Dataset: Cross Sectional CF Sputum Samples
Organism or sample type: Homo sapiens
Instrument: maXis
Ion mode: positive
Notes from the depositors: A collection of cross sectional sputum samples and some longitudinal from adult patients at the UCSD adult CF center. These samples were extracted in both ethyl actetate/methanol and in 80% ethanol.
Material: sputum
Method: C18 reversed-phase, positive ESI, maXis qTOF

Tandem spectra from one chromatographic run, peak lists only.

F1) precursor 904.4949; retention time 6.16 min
strong (>30%): 491.289 490.288 104.088
medium (5-30%): 843.454 629.076 583.033 492.287 490.356 489.229 438.197 432.182 431.214 399.736 376.974 301.158 277.152 229.144 217.080 187.057 162.032 155.070 86.077

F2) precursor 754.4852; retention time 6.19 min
strong (>30%): 437.190
medium (5-30%): 716.469 662.255 522.330 504.333 499.958 490.302 439.193 438.192 437.301 431.226 428.927 380.266 337.160 293.160 250.152 162.037 145.079 136.062 127.019 103.992 84.061

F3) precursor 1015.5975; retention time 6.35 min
strong (>30%): 495.324 494.321
medium (5-30%): 651.044 620.253 574.273 537.246 517.289 516.301 505.302 502.205 496.322 494.395 493.297 467.332 457.227 380.161 361.255 354.182 352.131 199.167 187.128 104.089

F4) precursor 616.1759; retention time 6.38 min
strong (>30%): 616.173 557.163 337.269 282.274
medium (5-30%): 614.168 558.167 520.510 457.222 357.068 338.270 335.094 322.267 283.009 266.273 246.222 202.919 154.998 151.127 118.981 109.010 99.060 95.985

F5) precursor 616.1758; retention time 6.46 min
strong (>30%): 616.179 557.155
medium (5-30%): 558.165 556.642 543.318 528.224 527.233 493.596 485.832 441.130 404.193 361.270 337.261 311.247 292.103 242.177 240.087 203.169 155.004 144.051 99.026 95.066

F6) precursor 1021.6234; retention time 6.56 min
strong (>30%): 542.316 521.340 520.336
medium (5-30%): 792.547 590.319 567.324 566.317 546.343 545.340 544.339 543.323 522.346 507.266 507.235 505.311 483.239 461.198 438.841 265.126 216.869 133.045 104.089

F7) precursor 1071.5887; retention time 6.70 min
strong (>30%): 546.277
medium (5-30%): 549.301 548.296 547.279 546.352 531.285 530.295 524.294 496.332 363.281 340.283 339.285 207.989 184.059
weak (<5%): 592.332 568.313 568.254 550.306 547.358 518.307 455.949 341.285

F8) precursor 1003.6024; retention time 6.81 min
strong (>30%): 522.348 518.316 480.305 340.283 339.283
medium (5-30%): 547.286 546.282 544.337 524.300 523.361 519.307 506.287 496.336 481.308 477.216 462.298 419.265 342.319 184.060 132.875 130.975 118.067

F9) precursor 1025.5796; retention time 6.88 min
strong (>30%): 546.276 544.332 502.287 496.336
medium (5-30%): 942.588 934.452 590.241 585.768 568.249 547.328 547.278 546.352 545.339 522.345 519.307 497.342 482.364 460.267 459.245 338.062 207.986 104.089

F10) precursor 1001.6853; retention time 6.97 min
strong (>30%): 522.353 480.342
medium (5-30%): 1001.686 544.344 523.355 522.427 502.323 482.355 481.345 184.059 104.090
weak (<5%): 941.526 627.323 546.337 530.320 524.362 522.471 489.299 485.261 360.175 263.129 203.242

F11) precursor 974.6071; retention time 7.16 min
strong (>30%): 464.309
medium (5-30%): 593.201 570.384 555.264 509.377 508.371 508.274 486.299 481.229 466.321 465.317 446.293 421.219 390.283 366.134 357.306 330.195 264.266 221.079 184.062 182.091 173.016

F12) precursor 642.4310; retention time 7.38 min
strong (>30%): 526.285 364.275 301.137
medium (5-30%): 640.411 639.551 528.293 527.290 483.220 466.226 465.233 461.310 367.326 365.279 365.130 302.136 301.062 185.064 184.062 164.121 163.885 133.075 131.080

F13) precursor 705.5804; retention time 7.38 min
strong (>30%): 364.276 184.061
medium (5-30%): 591.465 561.515 526.277 507.136 465.230 382.958 366.283 366.256 365.274 363.412 363.181 339.281 261.250 201.134 186.062 164.915 155.001 134.988 129.089 126.936

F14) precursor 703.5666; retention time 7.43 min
strong (>30%): 184.063
medium (5-30%): 695.825 563.520 561.501 546.427 546.349 500.403 496.883 487.282 399.192 394.077 378.899 343.158 340.292 339.283 338.281 337.269 259.152 148.170 104.090 86.078 76.955

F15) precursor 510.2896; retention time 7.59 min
strong (>30%): 510.287 449.236 167.967
medium (5-30%): 469.246 451.248 450.233 449.491 368.313 367.321 341.295 254.238 226.010 184.061 170.969 168.963 151.996 151.000 138.040 124.922 104.089 98.997 85.082

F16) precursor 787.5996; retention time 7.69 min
strong (>30%): 184.061
medium (5-30%): 606.543 603.534 600.496 554.294 536.313 524.186 517.951 504.360 449.221 407.275 364.937 352.288 283.021 187.068 185.062 180.095 177.066 168.021 138.040 124.986 75.938

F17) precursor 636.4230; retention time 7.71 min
strong (>30%): 184.061
medium (5-30%): 636.423 545.187 510.320 469.311 385.217 376.944 349.998 346.103 313.284 270.923 260.945 259.998 246.856 186.063 185.065 146.972 134.990 124.982 113.077 107.047 98.963

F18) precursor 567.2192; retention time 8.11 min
strong (>30%): 509.260
medium (5-30%): 565.265 510.263 464.223 463.250 463.211 422.345 418.225 364.280 337.091 327.222 296.256 286.298 249.933 223.166 218.974 204.941 183.045 180.031 170.970 109.046 104.089

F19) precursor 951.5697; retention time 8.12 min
strong (>30%): 488.278 487.278
medium (5-30%): 808.583 723.484 638.445 617.385 567.211 556.843 510.271 498.382 490.434 467.332 463.232 459.266 382.152 379.003 367.124 292.096 274.086 204.074 187.052 176.054

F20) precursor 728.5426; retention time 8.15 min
strong (>30%): 669.433 545.445 509.268 337.268 184.062 146.971
medium (5-30%): 666.480 581.274 546.460 543.491 525.238 523.463 392.286 365.252 364.287 339.292 292.289 271.250 184.095 123.066 86.080 81.014

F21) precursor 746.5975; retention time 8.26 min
strong (>30%): 184.062
medium (5-30%): 746.608 707.483 603.538 523.457 473.099 449.966 426.276 377.924 366.172 339.285 301.027 194.859 185.065 177.116 163.099 161.117 124.984 117.091 109.085 95.083 67.095

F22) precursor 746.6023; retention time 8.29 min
strong (>30%): 184.062
medium (5-30%): 746.602 744.585 605.543 604.535 603.535 563.547 418.342 185.094 185.064 159.107 97.114 95.074
weak (<5%): 742.562 607.576 519.081 468.222 411.333 186.063 173.995 137.025 85.048

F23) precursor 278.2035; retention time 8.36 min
strong (>30%): 151.050 150.043 134.044
medium (5-30%): 231.107 218.102 206.098 204.083 203.075 192.083 191.081 190.118 166.072 152.052 150.017 135.048 122.074 117.053 109.004 106.047 105.057 94.055 66.056

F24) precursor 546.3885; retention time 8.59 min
strong (>30%): 374.375 119.073
medium (5-30%): 546.391 529.374 528.363 484.278 416.175 392.382 376.382 375.448 351.170 350.213 346.214 337.091 247.081 238.243 198.041 154.994 151.132 149.120 138.045 108.029

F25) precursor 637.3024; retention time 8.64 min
strong (>30%): 581.241 525.181
medium (5-30%): 637.310 585.249 583.243 582.358 497.486 469.120 423.327 411.097 394.070 393.143 393.086 349.195 337.017 332.051 243.140 233.018 170.961 162.990 151.008 147.104

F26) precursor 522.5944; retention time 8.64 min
strong (>30%): 522.592
medium (5-30%): 467.255 367.372 363.109 348.357 339.280 325.219 271.306 270.308 267.254 241.000 203.759 195.015 184.872 184.063 183.025 182.955 179.064 168.023 150.998 124.922 97.048

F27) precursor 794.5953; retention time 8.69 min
strong (>30%): 184.062
medium (5-30%): 792.579 742.395 736.529 735.528 733.531 728.533 724.479 653.565 620.362 607.554 606.545 605.548 560.391 545.447 469.263 414.837 377.198 339.282 185.064 146.970 135.103

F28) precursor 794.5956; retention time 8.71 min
strong (>30%): 184.062
medium (5-30%): 794.603 792.587 736.534 735.523 734.510 655.556 607.604 606.554 605.547 603.536 589.546 587.608 491.196 459.249 327.283 257.998 207.990 185.067 159.082 156.993 146.969

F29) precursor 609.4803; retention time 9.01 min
strong (>30%): 327.220
medium (5-30%): 553.360 509.343 496.285 329.225 328.222 219.162 168.054 129.080 104.090
weak (<5%): 495.284 410.247 365.290 277.172 258.858 252.116 184.062 179.056 159.065 146.966 115.067 111.063

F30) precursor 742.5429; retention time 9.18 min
strong (>30%): 184.062
medium (5-30%): 742.542 738.544 604.534 603.534 482.228 385.232 185.065 146.967 124.988
weak (<5%): 740.536 699.465 659.307 383.300 308.960 281.958 263.228 258.033 147.107 127.131 121.911 97.085

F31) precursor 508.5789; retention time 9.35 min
strong (>30%): 508.577
medium (5-30%): 460.268 402.400 367.308 319.053 314.097 284.297 256.255 252.260 245.082 213.911 201.853 184.882 183.028 176.057 175.022 170.966 154.999 151.989 148.076 126.995 98.969

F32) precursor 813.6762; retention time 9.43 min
strong (>30%): 184.061
medium (5-30%): 809.612 797.530 757.531 754.538 629.621 627.534 625.512 594.102 354.366 266.273 225.246 207.989 185.063 184.091 166.945 163.910 129.078 123.102 111.100 110.086 86.077

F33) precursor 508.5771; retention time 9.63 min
strong (>30%): 508.575
medium (5-30%): 465.227 460.089 441.335 388.192 376.176 351.284 351.177 350.273 313.273 284.344 268.298 254.247 195.098 184.876 176.057 168.023 157.087 155.001 126.999 124.110 106.946

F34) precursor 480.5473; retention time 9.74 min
strong (>30%): 480.549
medium (5-30%): 463.263 438.450 378.787 377.299 344.862 340.344 339.292 337.096 281.095 271.142 258.267 242.848 183.027 177.042 159.100 155.128 154.079 149.013 105.980 104.091 83.065

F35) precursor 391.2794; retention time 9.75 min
strong (>30%): 149.010
medium (5-30%): 150.014 121.016
weak (<5%): 329.149 273.136 256.955 250.074 243.098 229.015 226.944 207.084 205.075 203.166 168.023 167.024 151.014 147.006 133.904 121.050 113.121 111.096 95.066

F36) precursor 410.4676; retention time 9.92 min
strong (>30%): 410.467
medium (5-30%): 349.194 271.315 254.139 216.919 212.013 206.883 186.209 184.970 155.006 90.961 87.024
weak (<5%): 389.312 367.173 308.157 282.265 270.268 242.285 214.239 178.957 158.170 123.066

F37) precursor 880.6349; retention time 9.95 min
strong (>30%): 557.532 556.523
medium (5-30%): 769.768 757.523 695.475 621.283 540.528 539.518 538.583 538.518 536.500 433.373 431.695 366.123 349.302 305.972 283.996 283.275 283.029 203.166 185.061 104.087

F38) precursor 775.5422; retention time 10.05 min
strong (>30%): 184.063
medium (5-30%): 772.620 772.525 731.490 717.452 633.518 613.420 597.481 389.293 387.286 372.222 307.282 296.896 252.226 211.134 185.073 163.997 133.072 131.023 120.953 118.057 107.068

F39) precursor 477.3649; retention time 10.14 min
strong (>30%): 459.449 429.281 402.364 385.333 358.979 340.317 314.742 311.312 284.839 284.284 256.253 242.836 228.263 228.227 210.138 202.087 198.873 184.872 150.968 148.085 134.987 100.060

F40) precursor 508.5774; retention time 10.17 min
strong (>30%): 508.579
medium (5-30%): 486.344 480.505 443.298 441.299 412.666 352.287 337.956 307.188 256.299 255.278 251.084 249.132 230.084 175.145 175.024 172.120 171.125 131.037 121.015 115.043 98.085

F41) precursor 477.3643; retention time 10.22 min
strong (>30%): 256.252 223.878
medium (5-30%): 475.316 463.138 460.199 441.293 435.818 401.340 347.169 242.830 241.034 236.124 214.070 209.079 205.043 199.117 190.011 158.010 135.103 90.963 89.973 89.042

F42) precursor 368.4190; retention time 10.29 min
strong (>30%): 368.419
medium (5-30%): 350.321 340.952 325.318 307.261 292.136 284.283 245.103 195.921 186.177 185.876 183.103 173.075 166.999 163.099 128.140

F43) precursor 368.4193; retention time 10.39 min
strong (>30%): 368.420
medium (5-30%): 359.293 277.149 254.130 250.133 213.097 173.075 165.098 147.102 146.996
weak (<5%): 310.272 247.809 233.829 185.056 175.135 169.019 168.021 163.081 123.848 110.011 100.054

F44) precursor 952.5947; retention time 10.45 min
strong (>30%): 884.608
medium (5-30%): 907.593 906.640 906.578 888.660 886.737 885.725 885.607 883.957 882.451 846.594 844.617 831.800 782.554 781.556 744.797 706.560 704.575 502.487 438.196 175.093 116.063

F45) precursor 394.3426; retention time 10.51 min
strong (>30%): 394.344 134.081
medium (5-30%): 378.153 325.255 324.255 323.258 322.272 295.162 251.173 251.119 223.088 221.071 207.004 206.184 195.112 190.148 151.945 135.085 134.003 123.106 116.048 90.963

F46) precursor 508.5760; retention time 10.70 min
strong (>30%): 508.578
medium (5-30%): 386.169 312.050 287.304 286.153 281.094 279.926 256.258 216.907 209.108 195.089 190.011 186.886 184.878 165.096 152.949 142.930 134.990 122.080 121.944 121.087 97.085

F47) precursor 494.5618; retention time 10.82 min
strong (>30%): 494.563
medium (5-30%): 452.478 176.057 162.982
weak (<5%): 492.546 423.883 373.750 361.848 346.373 270.305 268.849 263.968 256.280 252.873 252.147 250.244 242.830 217.068 215.119 148.991 115.058 85.078

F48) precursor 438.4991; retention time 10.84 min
strong (>30%): 438.500
medium (5-30%): 436.309 378.230 371.171 348.719 287.969 279.112 271.162 257.998 254.279 242.840 242.279 241.077 236.136 233.185 195.988 195.004 190.010 186.213 184.875 158.093 103.992

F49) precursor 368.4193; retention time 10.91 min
strong (>30%): 368.421
medium (5-30%): 343.188 325.326 324.331 296.109 271.157 268.292 262.138 255.117 240.118 230.136 224.081 219.168 213.099 200.131 199.227 184.883 177.061 176.054 169.020 95.066 84.878

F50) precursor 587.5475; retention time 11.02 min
strong (>30%): 587.549
medium (5-30%): 426.657 398.803 393.024 360.967 324.891 323.928 283.084 275.120 255.046 218.908 208.878 204.022 191.018 176.051 161.996 152.951 148.003 146.993 134.985 134.005 109.045

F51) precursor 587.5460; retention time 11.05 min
strong (>30%): 587.547
medium (5-30%): 559.246 338.116 295.096 285.098 283.278 276.917 271.311 255.980 249.172 238.104 229.240 216.943 216.913 200.944 175.092 160.955 160.018 158.947 147.001 132.971 95.069

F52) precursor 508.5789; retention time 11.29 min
strong (>30%): 508.573 264.257 236.227
medium (5-30%): 505.482 504.173 493.540 426.277 286.309 283.165 282.268 270.305 264.286 252.261 238.237 237.233 216.919 205.066 152.004 146.992 135.102 95.066 44.975

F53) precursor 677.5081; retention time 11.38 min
strong (>30%): 677.504
medium (5-30%): 675.519 639.095 607.385 590.476 572.480 435.301 410.872 371.158 348.312 328.032 310.262 309.255 270.985 265.185 248.257 226.944 199.011 185.132 124.077 115.063 96.882

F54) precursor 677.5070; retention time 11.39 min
strong (>30%): 677.507
medium (5-30%): 607.390 590.483 530.939 435.275 425.038 420.876 374.281 370.889 354.370 337.759 270.972 248.928 244.911 233.021 228.086 226.944 216.914 213.914 145.045 134.988 103.986

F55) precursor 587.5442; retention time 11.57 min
strong (>30%): 587.546
medium (5-30%): 553.232 527.408 463.408 419.242 377.959 345.257 285.041 258.919 233.015 226.949 216.913 208.890 190.011 170.195 162.036 158.952 148.921 148.003 146.998 136.993 90.959

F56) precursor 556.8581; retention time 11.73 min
strong (>30%): 554.597 538.514 365.975 354.898 352.889 328.201 304.903 303.246 266.844 264.266 255.012 253.915 233.019 226.944 218.914 216.917 190.129 190.006 164.917 158.951 140.146 134.005

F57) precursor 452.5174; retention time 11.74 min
strong (>30%): 452.515
medium (5-30%): 450.188 360.765 319.171 305.053 296.164 291.207 243.110 239.097 213.081 198.977 187.031 176.055 168.057 163.003 155.007 138.087 132.979 125.075 121.048 98.969 90.958

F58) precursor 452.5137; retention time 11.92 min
strong (>30%): 452.514
medium (5-30%): 422.933 365.225 317.205 312.815 244.089 242.286 241.021 234.827 218.914 218.065 216.910 210.874 208.884 167.035 132.971 111.058 104.983 99.022 82.931 69.054 68.007

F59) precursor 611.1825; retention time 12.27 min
strong (>30%): 415.035 357.063 355.066 299.056 285.004 239.085 221.078
medium (5-30%): 609.492 418.993 416.030 356.072 301.321 300.055 281.044 270.972 268.972 227.195 224.054 223.076 167.046 162.986 134.988

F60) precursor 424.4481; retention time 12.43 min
strong (>30%): 424.446
medium (5-30%): 399.253 385.171 363.219 359.229 322.146 298.306 284.287 260.226 256.257 233.016 184.195 172.159 162.982 162.035 161.133 155.182 152.981 149.057 132.974 104.996 90.959

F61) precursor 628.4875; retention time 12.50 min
strong (>30%): 561.506 560.500
medium (5-30%): 446.348 445.819 421.239 362.935 354.909 349.050 298.019 252.870 242.976 233.118 226.942 218.908 162.984 158.950 140.966 135.105 125.068 124.072 118.052 101.081

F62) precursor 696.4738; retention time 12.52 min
strong (>30%): 560.498
medium (5-30%): 694.631 591.362 562.508 561.497 529.030 490.892 465.018 452.196 370.147 322.999 319.049 269.981 264.842 255.050 226.939 222.806 216.916 208.882 163.023 162.088 115.096

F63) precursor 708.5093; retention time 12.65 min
strong (>30%): 664.456 663.454 608.394 607.390 551.328 495.262
medium (5-30%): 705.453 665.463 663.539 609.398 553.330 552.331 496.263 439.257 439.201 410.794 321.931 256.057 230.989 216.914 168.116 162.039

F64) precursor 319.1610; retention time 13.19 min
strong (>30%): 319.162 213.103
medium (5-30%): 278.134 277.133 266.157 263.117 261.101 238.103 237.103 236.097 214.105 212.097 199.996 184.802 176.065 170.065 161.100 148.073 141.003 125.071 109.060 93.055

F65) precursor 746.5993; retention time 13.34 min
strong (>30%): 603.535 184.062
medium (5-30%): 671.547 666.631 654.543 607.520 606.585 604.537 584.911 577.521 516.305 476.339 456.722 386.279 339.274 325.264 280.881 273.934 252.146 204.073 185.063 107.066
